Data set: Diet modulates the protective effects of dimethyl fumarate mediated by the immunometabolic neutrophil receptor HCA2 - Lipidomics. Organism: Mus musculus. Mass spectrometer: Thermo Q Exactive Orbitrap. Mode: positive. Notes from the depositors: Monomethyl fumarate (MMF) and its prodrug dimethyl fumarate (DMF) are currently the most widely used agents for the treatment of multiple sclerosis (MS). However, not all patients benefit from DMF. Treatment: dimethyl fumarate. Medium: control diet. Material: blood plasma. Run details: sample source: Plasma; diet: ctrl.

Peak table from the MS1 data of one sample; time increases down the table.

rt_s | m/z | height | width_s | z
1153 | 842.7213 | 6.3e6 | 19 | 1
1153 | 1824.4252 | 2.7e6 | 16 | 1
1153 | 847.6766 | 2.7e6 | 14 | 1
1153 | 1848.4249 | 1.1e6 | 18 | 1
1153 | 1798.4074 | 9.8e5 | 14 | 1
1153 | 571.4704 | 6.2e5 | 18 | -
1156 | 939.6819 | 4.7e6 | 18 | 1
1156 | 960.7757 | 1.6e6 | 17 | 1
1156 | 1774.4104 | 1.1e6 | 15 | 1
1156 | 1127.6724 | 4.6e5 | 16 | 1
1159 | 1800.4240 | 3.2e6 | 21 | 1
1159 | 912.7639 | 3.0e6 | 15 | 1
1159 | 886.7474 | 1.4e6 | 15 | 1
1159 | 813.6822 | 1.3e6 | 10 | -
1159 | 1750.4075 | 9.2e5 | 27 | -
1159 | 891.7033 | 6.5e5 | 15 | -
1159 | 310.3090 | 2.3e5 | 31 | -
1161 | 1025.7537 | 7.2e6 | 13 | 1
1161 | 597.4861 | 5.9e6 | 13 | 1
1161 | 1850.4380 | 3.8e6 | 16 | 1
1161 | 915.6823 | 3.5e6 | 20 | 1
1161 | 1776.4227 | 2.8e6 | 13 | 1
1161 | 936.7753 | 1.4e6 | 22 | 1
1161 | 1900.4524 | 1.3e6 | 23 | 1
1161 | 1845.4839 | 1.0e6 | 16 | 1
1161 | 890.7801 | 7.0e5 | 13 | 1
1161 | 1795.4681 | 6.1e5 | 15 | 1
1161 | 885.6916 | 5.2e5 | 27 | 1
1161 | 1103.6712 | 5.0e5 | 16 | -
1161 | 1771.4659 | 4.8e5 | 17 | 1
1161 | 961.7230 | 4.5e5 | 21 | -
1164 | 623.5020 | 9.3e6 | 28 | 1
1164 | 1826.4403 | 8.8e6 | 16 | 1
1164 | 647.5017 | 6.9e6 | 10 | 1
1164 | 1871.5011 | 5.9e6 | 13 | 1
1164 | 877.7264 | 4.6e6 | 15 | 1
1164 | 1821.4864 | 3.3e6 | 10 | 1
1164 | 985.7936 | 3.3e6 | 13 | -
1164 | 956.7663 | 2.3e6 | 15 | 1
1164 | 1153.6840 | 2.0e6 | 13 | 1
1164 | 880.7375 | 2.0e6 | 15 | 1
1164 | 929.7494 | 1.8e6 | 10 | -
1164 | 1953.4900 | 1.3e6 | 23 | -
1164 | 1426.3880 | 1.3e6 | 8 | -
1164 | 1221.6719 | 1.0e6 | 13 | 1
1164 | 1289.6606 | 9.9e5 | 10 | 1
1164 | 1007.6813 | 7.4e5 | 10 | 1
1164 | 1357.6513 | 6.5e5 | 8 | -
1164 | 1070.8149 | 6.2e5 | 13 | -
1164 | 1892.4291 | 5.6e5 | 15 | -
1164 | 1171.6624 | 5.3e5 | 16 | -
1164 | 1047.8814 | 4.9e5 | 17 | -
1164 | 617.5130 | 2.7e5 | 10 | -
1164 | 367.3341 | 1.9e5 | 10 | -
1167 | 986.7895 | 6.4e6 | 16 | 1
1167 | 988.7445 | 2.9e5 | 20 | -
1169 | 1926.4718 | 4.4e6 | 13 | 1
1169 | 1036.8050 | 2.1e6 | 12 | 1
1169 | 1922.5180 | 2.1e6 | 13 | -
1169 | 982.7831 | 1.4e6 | 20 | 1
1169 | 1035.8094 | 1.1e6 | 17 | -
1169 | 1067.7263 | 9.1e5 | 12 | 1
1169 | 1896.5050 | 5.0e5 | 18 | 1
1169 | 830.7218 | 4.6e5 | 28 | -
1169 | 987.7400 | 2.9e5 | 12 | -
1169 | 634.8748 | 2.0e5 | 15 | -
1172 | 974.7267 | 8.0e6 | 12 | -
1172 | 874.6949 | 7.5e6 | 12 | -
1172 | 1015.7125 | 4.7e6 | 12 | 1
1172 | 369.3504 | 2.7e6 | 15 | 1
1172 | 1902.4687 | 2.6e6 | 23 | 1
1172 | 1977.4889 | 1.0e6 | 16 | 1
1172 | 1952.4859 | 1.0e6 | 17 | -
1172 | 1073.8970 | 9.3e5 | 20 | -
1172 | 1751.4142 | 8.9e5 | 15 | -
1172 | 889.6668 | 7.7e5 | 7 | 1
1172 | 645.4866 | 6.7e5 | 10 | -
1172 | 595.4698 | 6.0e5 | 10 | -
1172 | 664.4554 | 3.9e5 | 68 | -
1174 | 657.5200 | 2.9e6 | 10 | 1
1174 | 887.7095 | 1.2e6 | 13 | 1
1174 | 938.7787 | 8.7e5 | 28 | -
1174 | 740.6755 | 4.6e5 | 15 | -
1174 | 804.7056 | 3.1e5 | 25 | -
1176 | 856.7380 | 4.1e6 | 15 | 1
1176 | 1852.4524 | 3.7e6 | 33 | 1
1176 | 711.5679 | 1.9e6 | 10 | 1
1176 | 706.6120 | 1.2e6 | 12 | 1
1176 | 766.6901 | 8.3e5 | 26 | -
1176 | 1158.9001 | 5.3e5 | 15 | -
1179 | 932.7682 | 9.4e6 | 12 | 1
1179 | 906.7539 | 8.5e6 | 13 | 1
1179 | 818.7219 | 7.2e6 | 18 | 1
1179 | 1904.4842 | 2.9e6 | 20 | 1
1179 | 823.6772 | 2.6e6 | 12 | 1
1179 | 963.7939 | 2.3e6 | 15 | -
1179 | 911.7094 | 2.2e6 | 13 | 1
1179 | 937.7242 | 2.2e6 | 12 | 1
1179 | 961.7955 | 2.2e6 | 15 | -
1179 | 861.6931 | 1.3e6 | 13 | 1
